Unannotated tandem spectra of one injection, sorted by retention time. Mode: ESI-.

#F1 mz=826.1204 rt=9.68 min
strong (>30%): 255.2324 303.2330
medium (5-30%): 61.0032 61.0063 123.9072 138.9986 160.1444 167.8301 181.9548 291.6996 302.1823

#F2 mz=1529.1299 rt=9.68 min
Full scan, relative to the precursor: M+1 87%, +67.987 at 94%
strong (>30%): 168.0423 687.5453
medium (5-30%): 255.2325 256.2360 303.2318 327.2328 328.2364 766.5359
weak (<5%): 283.2433 302.1869

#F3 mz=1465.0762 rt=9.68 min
strong (>30%): 255.2330 327.2329
medium (5-30%): 140.0108 196.0379 283.2432 452.2763 762.5074
weak (<5%): 229.1969 327.1904

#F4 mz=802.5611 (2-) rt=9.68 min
strong (>30%): 253.2175 281.2487
medium (5-30%): 60.9947 255.2320 279.2329 703.1688
weak (<5%): 57.3171 60.9976 67.8663 78.9580 89.3267 108.3873 141.9986 207.7074 338.7203 515.8946 799.5279

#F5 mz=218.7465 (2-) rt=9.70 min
strong (>30%): 60.9326 61.0035 61.0065 83.9660 91.4412 178.9919 198.9822 199.0005 229.1342
medium (5-30%): 63.4078 129.8139

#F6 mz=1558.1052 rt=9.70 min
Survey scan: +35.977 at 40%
strong (>30%): 253.2178 255.2334 303.2335
medium (5-30%): 168.0428 255.2623 259.2429 281.2482 480.3095 687.5526 688.5486 689.5520 716.5297 766.5446
weak (<5%): 304.2372 712.8579 908.8371 1135.9896 1498.8810

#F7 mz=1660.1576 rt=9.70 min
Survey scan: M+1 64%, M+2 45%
strong (>30%): 281.2493 303.2332
medium (5-30%): 168.0425 224.0701 255.2337 259.2433 329.2502 506.3227 792.5546

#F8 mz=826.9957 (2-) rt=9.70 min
strong (>30%): 255.2331 303.2336
medium (5-30%): 60.9968 79.4583 82.1692 82.8208 82.8958 88.8634 106.8068 226.5462 259.2427 304.2363

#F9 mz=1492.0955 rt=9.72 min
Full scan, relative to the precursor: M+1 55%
strong (>30%): 281.2487 283.2428 327.2330
medium (5-30%): 140.0114 196.0380 282.2509 284.2466 328.2371 478.2916 788.5200 789.5231
weak (<5%): 194.1570

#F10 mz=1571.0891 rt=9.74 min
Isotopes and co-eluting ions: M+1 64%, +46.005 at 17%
strong (>30%): 255.2321 281.2485 283.2430 327.2337 328.2381
medium (5-30%): 140.0114 196.0371 229.1965 256.2355 282.2522 284.2473 302.1862 417.4936 452.2818 478.2935 710.8704 788.5255 789.5309

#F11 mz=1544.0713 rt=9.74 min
strong (>30%): 255.2330 283.2430 327.2330
medium (5-30%): 140.0108 229.1960 452.2771 762.5085
weak (<5%): 110.2954 434.2618 677.3979 711.7387

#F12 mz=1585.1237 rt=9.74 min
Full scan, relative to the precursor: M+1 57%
strong (>30%): 255.2330 279.2326 281.2491 303.2329
medium (5-30%): 168.0429 224.0694 253.2186 256.2373 280.2382 282.2527 304.2369 480.3091 627.0541 742.5445 743.5419 766.5394 767.5452 832.4780

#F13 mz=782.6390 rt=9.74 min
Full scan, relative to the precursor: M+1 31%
strong (>30%): 78.9579 168.0423 722.6184
medium (5-30%): 60.9976 61.0009 255.2331 366.1798 653.8000

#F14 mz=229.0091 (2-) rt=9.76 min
strong (>30%): 229.0092
weak (<5%): 230.0122

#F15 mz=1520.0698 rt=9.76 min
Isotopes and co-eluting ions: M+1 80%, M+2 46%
strong (>30%): 255.2330 283.2421 327.2331
medium (5-30%): 140.0105 196.0372 255.2025 452.2773 762.5063
weak (<5%): 229.1968 762.0121 911.2214

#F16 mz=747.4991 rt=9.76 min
strong (>30%): 78.9579 152.9949 168.0425 283.2637 687.5480
medium (5-30%): 61.0050 82.0163 302.2381 711.8085

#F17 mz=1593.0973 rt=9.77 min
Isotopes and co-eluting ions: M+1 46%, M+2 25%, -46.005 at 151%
strong (>30%): 152.9949 283.2645
medium (5-30%): 284.2674 327.2347 419.2566 420.2592 437.2658 747.4956 748.4982
weak (<5%): 279.2331 463.2283

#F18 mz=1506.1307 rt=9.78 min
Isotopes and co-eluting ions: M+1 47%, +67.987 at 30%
strong (>30%): 168.0426 279.2334 687.5491 688.5490
medium (5-30%): 126.5542 139.8320 255.2338 302.2438 364.0907 662.1056 673.2861 712.5562 767.3491 1188.3711

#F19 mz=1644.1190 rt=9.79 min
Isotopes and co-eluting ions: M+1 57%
strong (>30%): 241.0120 283.2646 303.2332 885.5519 886.5568
medium (5-30%): 152.9953 223.0012 242.0157 259.0232 259.2427 284.2686 297.0399 304.2364 419.2569 581.3134
weak (<5%): 302.2462 315.0469 1308.7090

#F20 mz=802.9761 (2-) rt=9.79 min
strong (>30%): 255.2334 279.2336
medium (5-30%): 742.5432
weak (<5%): 280.2374 480.3128

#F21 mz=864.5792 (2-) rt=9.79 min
strong (>30%): 60.9967 79.8765 81.1671 87.9231 160.9481 213.0134 269.2501 302.1880 327.2324 453.5666 649.6899

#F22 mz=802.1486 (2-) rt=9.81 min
strong (>30%): 255.2330 279.2332
medium (5-30%): 302.1897 742.5416
weak (<5%): 480.3132

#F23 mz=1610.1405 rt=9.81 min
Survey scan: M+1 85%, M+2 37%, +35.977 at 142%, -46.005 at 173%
strong (>30%): 255.2336 279.2335 281.2492 303.2333
medium (5-30%): 168.0426 217.5189 279.1992 329.2520 742.5430 792.5529
weak (<5%): 259.2433 480.3113 506.3258 766.5438

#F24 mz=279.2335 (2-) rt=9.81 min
strong (>30%): 279.2334
weak (<5%): 217.5048 261.2229

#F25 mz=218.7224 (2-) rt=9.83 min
strong (>30%): 51.5911 52.3603 53.0864 60.6501 69.8677 77.4093 114.1627 145.0453 184.9960 198.9817

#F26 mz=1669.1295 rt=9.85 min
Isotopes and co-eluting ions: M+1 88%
strong (>30%): 241.0118 283.2648 303.2333 885.5522
medium (5-30%): 152.9952 223.0006 259.0222 259.2440 297.0398 419.2559 581.3098 886.5606 911.5663
weak (<5%): 302.2360 315.0493 599.3225 885.3583 1191.6705

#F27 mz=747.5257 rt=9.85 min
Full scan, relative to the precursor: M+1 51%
strong (>30%): 152.9952 255.2331 281.2491 283.2658
medium (5-30%): 78.9581 302.2398 713.3185 747.5178
weak (<5%): 61.0063 171.0054 419.2550 646.9140

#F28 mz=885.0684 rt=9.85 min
strong (>30%): 78.9579 241.0118 283.2639 303.2318
medium (5-30%): 96.9685 152.9949 302.2345 878.6984

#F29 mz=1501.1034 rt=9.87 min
strong (>30%): 255.2326 279.2329
medium (5-30%): 256.2363 280.2364 303.2336 304.2364 742.5344
weak (<5%): 168.0419 257.2392 305.2396 743.5424

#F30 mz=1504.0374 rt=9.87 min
strong (>30%): 255.2328 281.2483 303.2328
medium (5-30%): 140.0112 196.0373 259.2430 329.2490 764.5259
weak (<5%): 302.1895 452.2791 478.2922 738.5098

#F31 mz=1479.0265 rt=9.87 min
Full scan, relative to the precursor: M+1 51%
strong (>30%): 255.2330 303.2329
medium (5-30%): 140.0112 196.0376 256.2361 259.2436 302.1901 304.2367 452.2794 738.5090 739.5082

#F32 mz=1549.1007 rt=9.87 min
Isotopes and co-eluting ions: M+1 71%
strong (>30%): 281.2487 303.2328
medium (5-30%): 140.0110 196.0366 255.2324 259.2437 282.2522 304.2363 329.2487 330.2531 478.2945 764.5223 765.5277
weak (<5%): 256.2368

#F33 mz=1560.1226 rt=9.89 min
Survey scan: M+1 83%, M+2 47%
strong (>30%): 255.2330 279.2330
medium (5-30%): 302.2349 742.5383
weak (<5%): 168.0418 480.3119 712.1355

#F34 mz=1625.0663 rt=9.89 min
strong (>30%): 241.0120 283.2642 303.2320 885.5528
medium (5-30%): 152.9951 167.9666 223.0022 279.2330 284.0791 297.0396 419.2596 570.4441 581.3119 599.3317 710.7162 710.8417 989.1030 1273.1720

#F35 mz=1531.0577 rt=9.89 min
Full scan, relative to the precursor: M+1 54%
strong (>30%): 281.2487 303.2330
medium (5-30%): 140.0108 196.0376 217.1483 255.2323 259.2433 282.2519 304.2368 329.2484 478.2967 764.5284 765.5238

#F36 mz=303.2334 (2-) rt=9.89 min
strong (>30%): 303.2329
medium (5-30%): 59.0127 259.2436
weak (<5%): 60.9984 62.5576 71.0132 77.1516 83.0485 83.7652 139.1393 199.9534 201.5752 205.1957 231.2105 257.0216 262.9902 285.2221 311.2421

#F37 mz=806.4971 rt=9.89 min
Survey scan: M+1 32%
strong (>30%): 255.2332 279.2329 280.2361 281.2386 303.2338
medium (5-30%): 60.9944 60.9978 78.9579 248.9165 256.2359 282.2421 302.2334

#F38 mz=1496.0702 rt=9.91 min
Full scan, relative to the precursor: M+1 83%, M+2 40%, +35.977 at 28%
strong (>30%): 255.2331 303.2329
medium (5-30%): 140.0109 196.0380 259.2420 452.2791 738.5078

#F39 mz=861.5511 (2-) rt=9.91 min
strong (>30%): 241.0116 279.2330 283.2644 861.5516
medium (5-30%): 152.9950 223.0004 297.0382 302.1930 419.2585 581.3079
weak (<5%): 259.0223 511.1449

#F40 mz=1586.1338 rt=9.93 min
strong (>30%): 279.2331
medium (5-30%): 255.2330 281.2497 742.5440 768.5481
weak (<5%): 280.2358 303.2342 305.2495

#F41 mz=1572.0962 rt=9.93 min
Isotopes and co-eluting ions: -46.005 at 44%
strong (>30%): 281.2487 303.2330
medium (5-30%): 140.0108 196.0371 255.2315 259.2434 478.2949 764.5218
weak (<5%): 329.2480 711.0809

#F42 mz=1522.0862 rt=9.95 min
strong (>30%): 281.2488 303.2329
medium (5-30%): 140.0114 196.0381 255.2335 259.2431 478.2905 764.5197

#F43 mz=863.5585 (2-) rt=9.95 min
strong (>30%): 60.9986 75.3970 122.2897 176.8579 213.0142 232.3652 283.2642 302.1878 315.2842 447.4987 632.7463 703.4800

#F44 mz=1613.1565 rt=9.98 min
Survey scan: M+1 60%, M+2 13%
strong (>30%): 255.2330 279.2329 305.2487
medium (5-30%): 256.2359 280.2361 281.2491 306.2520 768.5583 769.5563
weak (<5%): 168.0427 282.2527 480.3125

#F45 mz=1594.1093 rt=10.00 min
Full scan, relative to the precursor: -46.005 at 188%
strong (>30%): 152.9949 283.2644
medium (5-30%): 303.2330 419.2572 437.2689 723.4972
weak (<5%): 218.5566 439.2271

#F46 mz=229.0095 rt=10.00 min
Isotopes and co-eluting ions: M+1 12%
strong (>30%): 229.0091

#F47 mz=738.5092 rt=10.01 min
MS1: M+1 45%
strong (>30%): 255.2326 303.2326
medium (5-30%): 55.0081 60.9977 61.0008 78.9578 140.0103 241.2162 259.2421 288.2920 315.3158 400.9907 452.2762

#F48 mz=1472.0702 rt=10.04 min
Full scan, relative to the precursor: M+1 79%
strong (>30%): 255.2327 279.2329
medium (5-30%): 714.5081
weak (<5%): 140.0109

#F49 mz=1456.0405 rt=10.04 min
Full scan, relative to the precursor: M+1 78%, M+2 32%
strong (>30%): 279.2329
medium (5-30%): 255.2329 281.2484
weak (<5%): 140.0107 714.5073 740.5210

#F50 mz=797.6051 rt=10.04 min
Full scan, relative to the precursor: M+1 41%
strong (>30%): 214.9284 241.2169 288.2926
medium (5-30%): 56.0440 60.9505 123.1020 173.0307 196.8781 241.1923 475.2728 529.1691

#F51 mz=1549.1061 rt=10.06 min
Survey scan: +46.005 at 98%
strong (>30%): 279.2328 281.2487 303.2331
medium (5-30%): 140.0106 152.9947 196.0380 255.2321 256.2365 259.2424 279.1995 280.2352 282.2518 283.2657 304.2371 329.2460 419.2574 764.5237 765.5294

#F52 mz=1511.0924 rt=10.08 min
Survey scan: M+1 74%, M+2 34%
strong (>30%): 255.2330 279.2329
medium (5-30%): 256.2358 280.2364 714.5058 715.5114
weak (<5%): 140.0115 196.0381 452.2801

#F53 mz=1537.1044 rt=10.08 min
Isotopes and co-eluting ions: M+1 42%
strong (>30%): 279.2330 281.2490
medium (5-30%): 140.0108 280.2365 282.2510 740.5270 741.5261
weak (<5%): 196.0369

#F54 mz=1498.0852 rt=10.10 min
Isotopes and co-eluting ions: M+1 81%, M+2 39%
strong (>30%): 279.2330
medium (5-30%): 255.2327 281.2482
weak (<5%): 140.0104 714.5076 740.5250

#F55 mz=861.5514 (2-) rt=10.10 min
strong (>30%): 241.0108 279.2330 283.2645 861.5576
medium (5-30%): 152.9952 164.8211 268.3661 302.2391 343.5934 419.2558 523.0138 710.7524 710.8779 989.8195

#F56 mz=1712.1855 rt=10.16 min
strong (>30%): 283.2676 327.2329 818.5731
medium (5-30%): 168.0426 224.0692 229.1968 302.2357 508.3451
weak (<5%): 711.8475 1451.0881

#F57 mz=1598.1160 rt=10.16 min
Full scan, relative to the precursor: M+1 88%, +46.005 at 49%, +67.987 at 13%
strong (>30%): 255.2331 283.2640 301.2170 303.2324 329.2485 764.5244
medium (5-30%): 140.0114 196.0374 231.2121 257.2280 281.2484 285.2603 301.2527 329.2891 400.5898 452.2760 480.3128 907.8113

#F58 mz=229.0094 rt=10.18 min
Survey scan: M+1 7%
strong (>30%): 229.0094

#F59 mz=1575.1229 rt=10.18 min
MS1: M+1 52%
strong (>30%): 255.2331 279.2333 281.2492 305.2490
medium (5-30%): 140.0114 256.2372 280.2365 282.2527 306.2522 740.5280 741.5282
weak (<5%): 196.0383 281.2829 283.2650 302.1834 452.2799

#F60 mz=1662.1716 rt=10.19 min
strong (>30%): 277.2178 283.2664 305.2478 327.2335
medium (5-30%): 168.0426 224.0700 255.2330 279.2337 303.2318 508.3395 768.5523 818.5661 957.3133
weak (<5%): 276.1376 480.3153 836.4980 1139.7178 1227.5825

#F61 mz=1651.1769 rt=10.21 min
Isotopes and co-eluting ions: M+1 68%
strong (>30%): 269.2487 279.2329 283.2684 327.2336
medium (5-30%): 168.0425 224.0693 270.2525 280.2354 284.2704 756.5524 757.5536 818.5701 819.5743
weak (<5%): 128.1465 175.0754 205.7425 328.2366

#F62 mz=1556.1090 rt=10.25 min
strong (>30%): 303.2332
medium (5-30%): 259.2436 418.2740 436.2835 722.5134
weak (<5%): 140.0116 196.0385 239.2389

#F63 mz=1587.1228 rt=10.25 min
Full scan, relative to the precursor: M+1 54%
strong (>30%): 269.2489 303.2330
medium (5-30%): 140.0105 196.0370 259.2426 270.2521 304.2364 466.2938 752.5215 753.5269
weak (<5%): 269.2159

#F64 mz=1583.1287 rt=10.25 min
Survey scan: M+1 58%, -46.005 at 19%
strong (>30%): 303.2327 329.2489
medium (5-30%): 140.0112 196.0383 259.2430 283.2646 285.2586 304.2368 330.2525 436.2842 462.2980 711.7007 748.5321 749.5333
weak (<5%): 437.2857 444.2923 463.3002 1128.6788

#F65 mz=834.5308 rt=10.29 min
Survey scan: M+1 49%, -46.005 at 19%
strong (>30%): 152.9950 283.2649
medium (5-30%): 60.9990 61.0024 78.9579 281.2476 305.2481 419.2542 602.8295 602.9802

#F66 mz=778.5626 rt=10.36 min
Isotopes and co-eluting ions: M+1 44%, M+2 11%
strong (>30%): 255.2329
medium (5-30%): 61.0015
weak (<5%): 168.0420 715.0316

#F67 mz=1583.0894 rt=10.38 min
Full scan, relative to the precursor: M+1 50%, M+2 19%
strong (>30%): 283.2671 327.2329
medium (5-30%): 140.0106 196.0372 284.2701 302.1873 328.2367 480.3073 712.3515 790.5408 791.5414
weak (<5%): 111.8722 134.1319 181.4759 229.1945 359.4993 372.2023 638.3564

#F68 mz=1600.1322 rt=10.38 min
strong (>30%): 283.2682 327.2330
medium (5-30%): 140.0110 196.0371 229.1963 283.2352 302.2378 480.3105 711.6174 790.5394
weak (<5%): 778.4863

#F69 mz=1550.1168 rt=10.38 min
strong (>30%): 283.2678 327.2332
medium (5-30%): 140.0108 196.0373 327.1904 480.3098 790.5444
weak (<5%): 229.1958 283.2351 309.8578 518.4352 711.5779 1433.5046

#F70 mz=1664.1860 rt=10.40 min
strong (>30%): 283.2643 303.2329 794.5706
medium (5-30%): 259.2437 508.3431
weak (<5%): 224.0698

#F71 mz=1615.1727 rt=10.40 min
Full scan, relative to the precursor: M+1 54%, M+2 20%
strong (>30%): 255.2333 281.2487 283.2649 303.2327
medium (5-30%): 168.0422 224.0684 256.2364 282.2520 284.2678 304.2367 744.5557 745.5651 794.5756 795.5742
weak (<5%): 259.2430 281.2139 710.6641

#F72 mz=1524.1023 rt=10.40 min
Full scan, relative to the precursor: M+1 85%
strong (>30%): 283.2680 327.2330
medium (5-30%): 140.0110 196.0384 283.2354 480.3117 710.6519 790.5378
weak (<5%): 171.1155 229.1956 355.2418 1019.1069 1434.5029

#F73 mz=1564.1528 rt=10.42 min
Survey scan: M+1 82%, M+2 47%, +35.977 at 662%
strong (>30%): 255.2329 281.2487
medium (5-30%): 744.5591

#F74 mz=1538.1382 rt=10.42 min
strong (>30%): 255.2329 281.2487
medium (5-30%): 269.2493 279.2328 718.5405 744.5555
weak (<5%): 480.3109

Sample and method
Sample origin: Mus musculus
MS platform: Thermo Q Exactive HF-X Orbitrap
Material: liver
Genotype: wild type
Method: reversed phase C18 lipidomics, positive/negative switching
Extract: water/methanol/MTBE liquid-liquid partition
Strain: C57BL/6J
Sample: experimental factor(s): p53 +/+
Project: p53 K316P mutation results in increased liver triglyceride levels and increased rates of de novo lipogenesis.
Accession: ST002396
